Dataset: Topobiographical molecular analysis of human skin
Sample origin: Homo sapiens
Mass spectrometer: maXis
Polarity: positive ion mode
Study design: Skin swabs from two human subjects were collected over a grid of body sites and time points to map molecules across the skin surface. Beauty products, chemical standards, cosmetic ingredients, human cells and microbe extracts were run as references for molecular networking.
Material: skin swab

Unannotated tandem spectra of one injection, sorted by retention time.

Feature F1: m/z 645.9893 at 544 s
643.483[449] 642.945[514] 642.447[1000] 641.950[266] 641.490[321] 640.990[688] 638.945[220] 637.940[330] 492.828[220] 449.351[239] 366.137[229] 337.113[257] 289.232[239] 231.193[477] 173.150[349] 117.093[303] 115.109[413] 115.076[220]

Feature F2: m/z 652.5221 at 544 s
651.005[161] 650.925[55] 650.566[76] 650.505[588] 650.006[1000] 649.926[94] 649.505[897] 649.425[163] 648.930[138] 641.491[67] 627.480[49] 626.971[67] 611.417[49] 337.101[350] 173.154[62] 117.089[60] 115.112[104] 103.075[57]

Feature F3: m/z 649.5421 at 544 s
647.956[196] 647.458[358] 646.956[936] 646.455[863] 645.953[1000] 641.995[100] 641.491[217] 640.999[198] 638.440[178] 637.436[124] 463.383[93] 337.105[237] 231.194[108] 174.158[142] 173.154[129] 117.091[106] 115.111[121] 107.964[98]

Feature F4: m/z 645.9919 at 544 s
643.469[284] 642.951[471] 642.826[402] 642.448[1000] 641.946[715] 640.990[490] 637.942[333] 637.442[392] 581.346[392] 577.369[265] 347.277[294] 299.250[294] 289.233[294] 233.172[372] 173.152[441] 117.092[559] 115.110[510] 97.073[245]

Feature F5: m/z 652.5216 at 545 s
651.015[164] 650.506[534] 650.008[746] 649.939[71] 649.505[1000] 649.436[123] 648.931[139] 641.498[52] 640.988[86] 629.456[48] 628.480[51] 627.976[68] 626.993[81] 337.105[127] 231.193[117] 214.161[56] 173.154[79] 115.111[76]

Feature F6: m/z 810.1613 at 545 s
808.621[207] 803.815[141] 801.095[310] 747.571[136] 641.934[179] 640.948[185] 640.447[391] 395.193[136] 365.148[130] 347.271[147] 297.249[136] 269.724[130] 233.173[245] 231.194[147] 175.132[353] 173.153[1000] 117.091[495] 115.111[288]

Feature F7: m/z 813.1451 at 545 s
811.617[179] 811.120[284] 810.618[520] 810.116[1000] 809.616[561] 641.460[86] 640.967[69] 640.433[135] 445.311[71] 338.121[74] 299.254[66] 269.714[76] 233.176[78] 231.195[88] 173.154[174] 121.103[59] 117.089[110] 115.113[172]

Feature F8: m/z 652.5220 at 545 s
651.008[198] 650.510[548] 650.421[56] 650.006[846] 649.941[57] 649.507[1000] 649.433[97] 648.933[171] 648.434[70] 641.491[152] 640.995[96] 630.440[37] 626.976[62] 337.106[135] 233.176[39] 173.154[79] 117.091[47] 115.114[43]

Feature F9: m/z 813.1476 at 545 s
811.121[220] 810.615[628] 810.116[1000] 809.614[498] 809.360[59] 801.624[52] 725.431[74] 683.425[59] 641.453[94] 640.446[148] 347.281[78] 291.215[63] 255.231[57] 231.195[146] 175.132[83] 173.152[76] 117.091[80] 115.113[167]

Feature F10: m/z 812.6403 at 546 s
811.120[233] 810.619[515] 810.117[1000] 809.615[632] 802.602[27] 802.098[44] 801.603[42] 640.941[32] 640.445[62] 405.322[30] 272.194[33] 233.172[54] 231.194[60] 175.134[49] 174.156[27] 173.154[122] 117.091[74] 115.112[100]

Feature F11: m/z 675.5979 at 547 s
673.881[152] 673.488[119] 672.861[152] 672.502[161] 667.551[226] 667.073[161] 659.027[214] 658.530[148] 641.440[333] 640.946[671] 640.443[1000] 365.135[584] 337.102[333] 285.252[136] 253.205[152] 145.124[152] 129.993[119] 100.089[111]

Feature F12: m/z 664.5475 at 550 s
656.500[1000] 655.999[568] 627.482[765] 552.398[510] 467.325[471] 418.799[471] 349.267[451] 340.758[451] 291.221[549] 249.150[529] 200.179[451] 199.170[647] 175.136[549] 173.154[745] 157.103[490] 141.113[451] 115.114[647] 109.097[451]
